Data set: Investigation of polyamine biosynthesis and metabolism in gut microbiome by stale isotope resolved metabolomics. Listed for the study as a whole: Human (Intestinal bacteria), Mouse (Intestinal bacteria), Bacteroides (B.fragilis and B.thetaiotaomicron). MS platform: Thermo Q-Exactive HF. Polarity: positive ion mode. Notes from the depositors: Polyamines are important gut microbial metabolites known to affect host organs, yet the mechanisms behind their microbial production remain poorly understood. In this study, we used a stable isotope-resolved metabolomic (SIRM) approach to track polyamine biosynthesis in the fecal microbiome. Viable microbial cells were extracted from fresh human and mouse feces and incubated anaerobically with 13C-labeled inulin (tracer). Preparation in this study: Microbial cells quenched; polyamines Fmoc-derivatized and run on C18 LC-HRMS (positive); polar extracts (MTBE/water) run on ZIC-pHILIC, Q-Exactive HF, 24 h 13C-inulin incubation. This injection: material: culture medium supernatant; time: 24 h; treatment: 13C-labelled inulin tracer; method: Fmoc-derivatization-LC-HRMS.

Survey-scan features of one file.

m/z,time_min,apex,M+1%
91.0394,7.61,1.8e6,-
179.0210,7.61,1.4e6,-
131.1648,7.61,8.0e5,-
180.1007,7.61,5.1e5,-
179.0735,7.62,2.4e6,-
448.2224,7.62,1.2e6,29
400.2499,7.62,1.1e6,26
133.1245,7.62,2.3e6,-
116.0982,7.62,9.2e5,-
357.1986,7.63,1.3e6,-
178.8205,7.63,4.8e5,-
79.0548,7.63,2.0e6,-
158.1003,7.63,1.5e6,-
316.3204,7.63,1.2e6,-
98.0604,7.63,5.7e5,-
179.3514,7.63,5.3e5,-
729.2466,7.64,9.5e5,-
160.1070,7.64,8.0e5,-
188.0706,7.64,4.8e5,-
163.1171,7.65,8.5e5,-
100.0841,7.65,7.2e5,-
130.1990,7.65,6.6e5,-
115.0867,7.66,2.9e6,-
195.0801,7.66,2.3e6,24
359.2053,7.66,1.8e6,-
713.2233,7.66,1.2e6,-
131.1178,7.66,1.1e6,-
358.2020,7.66,5.7e5,-
728.2438,7.66,2.2e6,-
160.0239,7.66,1.2e6,-
447.3465,7.66,8.6e5,-
158.0268,7.66,5.1e5,-
129.1274,7.67,9.3e5,-
240.1955,7.67,9.3e5,-
177.0699,7.67,1.3e6,-
108.0527,7.67,1.2e6,-
180.1537,7.67,4.9e5,-
313.1258,7.68,2.9e6,-
165.0697,7.68,2.3e6,-
294.1121,7.68,1.6e6,-
